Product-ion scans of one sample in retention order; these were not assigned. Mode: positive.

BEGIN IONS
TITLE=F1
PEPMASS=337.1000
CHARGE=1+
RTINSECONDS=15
60.0564 64
80.9481 228
82.0733 47
90.9766 353
134.0186 44
158.9643 98
241.2920 49
278.9049 59
300.8857 44
308.0076 48
314.8756 53
337.1047 999
END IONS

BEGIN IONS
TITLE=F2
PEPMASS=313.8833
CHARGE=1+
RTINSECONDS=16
62.9822 34
80.9481 105
84.9597 30
88.9783 131
90.9767 999
105.0334 55
107.9665 35
149.0598 622
158.9641 106
187.1115 29
192.9106 36
218.7666 28
248.9005 131
266.9134 197
273.8894 139
274.0321 140
284.9259 52
291.8694 34
291.8990 84
313.8875 43
END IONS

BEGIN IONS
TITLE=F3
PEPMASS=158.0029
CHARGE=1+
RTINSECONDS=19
55.9349 103
69.0702 29
70.9421 39
72.9375 30
74.9379 21
78.9972 89
79.0215 140
84.9599 108
88.9525 35
88.9686 35
90.9478 32
95.0857 27
97.0077 321
97.0649 26
102.9703 22
106.9920 578
107.9505 31
111.0805 27
111.9684 313
113.0598 25
113.9638 34
115.9641 78
117.9596 50
125.0026 999
125.9612 35
128.9508 187
129.9789 100
130.9822 27
135.9455 87
135.9818 31
139.9632 31
144.9976 21
146.9614 99
153.9561 45
158.0033 29
END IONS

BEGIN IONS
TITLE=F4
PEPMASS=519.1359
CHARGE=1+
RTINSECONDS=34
67.9549 63
73.0471 122
73.9707 51
80.9070 56
89.0597 109
91.0575 385
133.0860 108
149.0451 141
167.0555 472
239.0959 102
281.0503 129
283.0295 72
288.3014 72
299.0614 999
320.1667 61
344.9747 87
359.0289 77
END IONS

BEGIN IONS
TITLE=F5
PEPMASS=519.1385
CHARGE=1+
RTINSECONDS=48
63.9449 50
73.0471 126
91.0574 370
133.9908 54
138.8474 58
149.0450 296
167.0555 319
210.9482 61
270.0735 63
281.0506 106
299.0607 999
300.0592 215
359.0260 76
489.8145 61
END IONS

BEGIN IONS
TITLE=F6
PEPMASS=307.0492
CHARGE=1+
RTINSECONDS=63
208.8832 70
226.8943 84
236.8771 59
254.8872 57
264.8729 141
282.8822 63
284.0340 999
285.0374 118
294.0299 38
307.0488 71
END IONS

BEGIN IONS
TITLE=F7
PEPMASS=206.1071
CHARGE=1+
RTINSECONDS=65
55.9349 31
73.0651 36
105.9346 29
128.9509 56
135.9458 28
146.9614 34
147.0804 29
161.0958 30
163.9403 124
176.1070 115
177.1106 999
178.1134 90
181.9508 58
206.1075 615
END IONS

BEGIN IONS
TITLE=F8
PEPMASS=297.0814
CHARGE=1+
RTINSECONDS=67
73.0473 45
84.9600 295
91.0576 59
92.0497 49
108.0446 200
136.9535 77
142.0611 197
149.0112 52
156.0116 999
179.1054 61
193.1224 64
199.0041 70
200.9202 49
210.8982 110
212.9032 47
216.8908 214
225.0438 76
228.9093 205
232.9276 217
244.8859 443
245.8861 77
246.8854 74
250.9368 94
256.9054 69
272.8813 299
274.9098 213
281.0524 224
283.0307 400
284.0299 61
END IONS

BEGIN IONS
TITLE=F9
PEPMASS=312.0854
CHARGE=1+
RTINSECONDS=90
81.0698 32
84.9598 333
91.0543 50
97.0726 31
107.0857 40
113.9637 48
121.9662 217
174.9002 129
191.1055 38
192.9113 338
210.0557 329
210.9214 178
220.9059 224
221.0252 33
230.8909 68
238.9167 154
248.9005 999
254.0434 279
261.8743 63
266.9108 578
269.0757 40
272.0557 46
312.0862 824
END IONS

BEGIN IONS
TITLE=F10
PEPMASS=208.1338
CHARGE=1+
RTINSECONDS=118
59.0497 34
73.0651 68
84.9599 999
93.0701 43
95.0856 31
102.9704 179
105.0700 39
107.0856 43
109.1012 28
115.9644 31
119.0857 37
120.9811 65
121.0648 43
121.1009 32
123.0809 29
123.9733 30
125.9862 242
133.1012 30
135.0805 32
135.1169 29
143.9969 532
149.0600 234
149.0961 31
150.0626 22
162.0073 45
163.0756 29
163.1117 45
167.9637 31
174.9853 72
184.9200 32
184.9694 310
185.9281 32
191.0703 37
191.1070 38
203.9384 56
208.1332 234
END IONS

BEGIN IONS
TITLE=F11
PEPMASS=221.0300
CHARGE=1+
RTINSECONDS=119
57.0704 44
58.0657 223
90.9768 74
91.0541 66
111.0803 33
111.9686 66
119.0492 243
119.0854 40
121.0651 32
133.1011 33
135.0439 53
137.0960 32
139.9632 100
147.0803 29
154.0289 86
157.9739 76
161.0960 61
163.0392 129
163.0757 72
174.9854 96
175.1115 39
178.1228 256
198.0186 999
198.9779 29
199.0217 47
203.1070 36
END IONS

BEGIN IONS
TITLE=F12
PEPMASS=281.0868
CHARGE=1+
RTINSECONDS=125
68.0500 36
92.0495 302
93.0528 151
94.0654 31
95.0603 23
108.0444 463
109.0478 238
110.0600 27
122.0713 70
123.0738 29
124.0870 958
125.0907 424
156.0114 471
157.0151 422
158.0069 375
159.0106 28
174.0222 22
186.0332 47
187.0365 49
188.0282 40
204.0439 967
205.0470 999
206.0391 890
207.0428 58
213.1135 60
214.1169 150
281.0868 837
END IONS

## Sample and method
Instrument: Q Exactive
Run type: standard
Material: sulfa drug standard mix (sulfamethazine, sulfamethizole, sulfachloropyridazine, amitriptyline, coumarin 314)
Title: ONR RatStudy
